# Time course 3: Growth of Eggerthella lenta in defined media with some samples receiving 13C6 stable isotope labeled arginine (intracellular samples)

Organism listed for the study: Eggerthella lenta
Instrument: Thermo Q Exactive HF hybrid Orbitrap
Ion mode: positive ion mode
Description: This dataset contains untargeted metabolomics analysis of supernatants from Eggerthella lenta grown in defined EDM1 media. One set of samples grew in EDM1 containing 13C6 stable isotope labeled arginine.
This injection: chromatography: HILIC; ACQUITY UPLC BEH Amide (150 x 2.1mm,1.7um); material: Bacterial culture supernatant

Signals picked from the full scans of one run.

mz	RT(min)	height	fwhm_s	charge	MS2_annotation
161.970	1.05	4.1e5	6	-
185.989	1.05	3.8e5	20	-
332.911	1.05	3.3e5	14	-
460.270	1.06	1.6e8	3	1	C26H38NO6+
432.239	1.06	5.4e7	2	1
415.212	1.06	2.5e7	2	1
488.301	1.06	7.2e6	3	1
115.066	1.06	1.7e6	2	-
115.068	1.06	1.2e6	2	-
515.137	1.06	1.0e6	2	1
91.054	1.06	9.8e5	3	1
281.139	1.06	9.5e5	3	-
108.058	1.06	6.0e5	2	-
473.265	1.06	5.2e5	3	-
115.316	1.06	4.8e5	2	-
107.086	1.06	4.2e5	3	-
108.060	1.06	3.7e5	2	-
145.979	1.06	3.3e5	5	-
103.956	1.07	6.6e6	3	1
273.254	1.07	1.8e6	3	1
214.074	1.07	8.5e5	12	-
135.081	1.07	7.7e5	3	-
228.196	1.07	4.7e6	3	1	C13H26NO2+
214.180	1.09	1.8e6	3	-
259.238	1.09	7.9e5	2	-
144.976	1.09	4.5e5	4	-
200.164	1.10	6.6e5	3	-
182.985	1.11	6.2e7	19	1
180.990	1.11	3.5e6	19	1
237.233	1.11	1.2e6	2	-
186.149	1.11	8.3e5	8	-
388.343	1.11	5.8e5	3	-
166.087	1.11	5.3e5	13	-	C9H12NO2+
386.327	1.11	3.6e5	2	-
195.963	1.11	3.5e5	2	-
437.374	1.11	3.5e5	2	-
84.081	1.11	3.3e5	12	-
286.274	1.11	3.2e5	2	-
198.185	1.12	1.3e7	350	-
113.964	1.12	7.7e6	2	1
98.512	1.12	7.3e6	2	-
138.996	1.12	6.5e6	14	-
110.020	1.12	3.2e6	2	-
244.191	1.12	2.7e6	2	-
226.181	1.12	1.6e6	2	-
163.133	1.12	1.6e6	9	1
89.507	1.12	1.4e6	2	-
223.988	1.12	1.4e6	8	-
181.988	1.12	1.4e6	19	-
300.867	1.12	1.2e6	2	-
341.893	1.12	1.1e6	3	-
124.087	1.12	9.6e5	11	-
141.983	1.12	8.9e5	43	-
230.248	1.12	8.4e5	2	-
130.159	1.12	7.1e5	3	-
99.512	1.12	6.0e5	7	-
128.951	1.12	5.5e5	14	-
125.107	1.12	5.4e5	6	-
446.797	1.12	5.2e5	2	-
288.290	1.12	5.1e5	2	1
163.991	1.12	4.9e5	3	-
141.964	1.12	4.6e5	15	-
154.990	1.12	4.0e5	4	-
111.020	1.12	3.4e5	3	-
184.540	1.12	3.4e5	2	-
97.514	1.12	3.2e5	2	-
185.983	1.12	3.2e5	8	-
214.090	1.13	3.4e8	11	1
158.027	1.13	1.7e7	5	-
118.065	1.13	1.0e7	8	1
100.076	1.13	2.9e6	13	1
212.075	1.13	2.3e6	5	1
210.059	1.13	7.4e5	5	-
302.269	1.13	6.9e5	2	-
230.176	1.13	4.2e5	2	-
142.004	1.13	4.1e5	8	-
212.165	1.13	4.0e5	3	-
214.971	1.13	3.5e5	5	-
105.045	1.13	3.4e5	10	-
231.116	1.14	2.2e7	12	1
132.102	1.14	2.5e6	15	1
86.097	1.14	9.9e5	54	-
90.055	1.14	3.5e5	19	-
198.177	1.15	3.4e5	9	-
74.097	1.17	2.1e7	2	-
97.969	1.21	1.4e7	3	-
147.984	1.21	5.2e5	37	-
103.956	1.21	2.9e6	3	-
121.966	1.21	1.3e6	49	-
182.976	1.21	3.8e5	14	-
201.992	1.21	3.3e5	7	-
199.976	1.22	1.4e6	7	-
328.916	1.23	7.5e6	15	1
184.986	1.23	6.5e6	65	-
326.920	1.23	9.9e5	15	-
299.913	1.23	6.8e5	7	-
89.507	1.23	6.5e5	4	-
172.957	1.23	5.7e5	10	-
123.964	1.23	5.1e5	49	-
327.918	1.23	4.7e5	15	-
158.949	1.23	4.4e5	7	-
464.723	1.23	4.1e5	7	1
182.995	1.23	3.6e5	12	-
144.982	1.24	2.9e7	44	1
98.512	1.24	3.9e6	4	-
103.956	1.24	3.3e6	4	1
186.981	1.24	2.8e6	20	-
139.988	1.24	2.6e6	50	-
110.020	1.24	1.7e6	4	-
359.819	1.24	1.6e6	7	1
140.996	1.24	1.4e6	50	-
318.792	1.24	1.0e6	7	1
200.996	1.24	8.0e5	6	-
142.991	1.24	6.0e5	21	-
141.953	1.24	5.7e5	8	-
141.953	1.24	5.0e5	8	-
131.962	1.24	3.9e5	31	-
137.000	1.24	3.9e5	17	-
160.965	1.24	3.9e5	6	-
224.012	1.24	3.5e5	18	-
111.020	1.24	3.4e5	7	-
74.097	1.30	2.8e7	4	-
72.081	1.30	1.2e6	10	-
74.097	1.32	2.8e7	7	-
158.027	1.32	7.0e6	3	-
103.956	1.33	2.5e6	4	-
98.512	1.33	1.4e6	6	-
244.191	1.34	2.8e6	2	1	C13H26NO3+
100.076	1.34	2.6e6	4	-
226.180	1.34	1.8e6	2	-
289.249	1.34	3.3e5	2	-
230.175	1.38	7.3e5	2	-
212.165	1.38	4.7e5	3	-
98.512	1.39	1.5e6	4	-
74.097	1.43	3.0e7	6	-
97.969	1.43	1.0e7	23	-
113.964	1.43	4.3e6	54	-
103.956	1.43	2.5e6	3	-
143.959	1.43	1.6e6	56	-
77.039	1.43	7.4e5	35	-
72.081	1.44	1.2e6	10	1
105.954	1.45	1.2e6	49	-
100.932	1.45	4.0e5	13	-
141.952	1.45	3.4e5	6	-
100.076	1.46	2.7e6	22	-
60.045	1.46	5.5e5	71	-
103.956	1.47	2.2e6	2	-
98.512	1.51	1.4e6	9	-
144.985	1.52	3.6e5	3	-
100.932	1.53	4.0e5	31	-
214.032	1.53	3.3e5	6	-
103.956	1.54	2.2e6	6	-
72.937	1.54	8.9e5	27	-
214.149	1.54	3.7e5	8	-
141.963	1.55	5.0e5	4	-
195.123	1.57	4.0e5	9	-
158.027	1.60	7.3e6	9	-
103.956	1.60	2.2e6	3	-
74.096	1.61	2.6e7	4	1
98.512	1.61	1.3e6	5	-
72.081	1.61	1.1e6	6	-
170.118	1.61	3.7e5	4	-
74.096	1.65	2.6e7	5	-
214.147	1.68	3.4e5	9	-
74.097	1.72	2.5e7	5	1
158.027	1.72	6.5e6	5	-
98.512	1.72	1.2e6	3	-
239.149	1.72	3.5e5	9	-
100.076	1.74	2.3e6	3	-
72.081	1.74	1.1e6	7	-
74.097	1.77	2.5e7	5	-
139.050	1.77	7.8e5	4	1
121.040	1.77	4.7e5	4	-
98.512	1.78	1.2e6	2	-
100.076	1.81	2.4e6	4	-
72.081	1.81	9.9e5	6	-
98.512	1.82	1.1e6	3	-
92.037	1.82	5.1e5	5	-
103.956	1.84	1.8e6	3	-
158.165	1.85	3.7e5	39	-
72.081	1.89	1.0e6	10	-
122.097	1.89	3.7e5	7	-
158.027	1.91	6.3e6	10	-
72.081	1.91	8.5e5	3	-
74.096	1.93	2.2e7	4	1
74.097	2.00	2.1e7	3	-
74.097	2.02	2.1e7	10	-
158.027	2.06	6.1e6	5	-
103.956	2.06	1.6e6	4	-
132.102	2.10	2.3e6	9	-
87.092	2.10	8.1e5	27	-	C4H11N2+
304.285	2.10	8.0e5	20	-
199.975	2.10	7.4e5	12	1
86.096	2.10	7.3e5	8	-
74.097	2.12	1.7e7	2	-
98.512	2.14	1.1e6	10	-
132.102	2.15	2.1e6	4	-
158.027	2.16	5.6e6	6	-
86.096	2.16	7.5e5	5	-
98.512	2.16	1.1e6	8	-
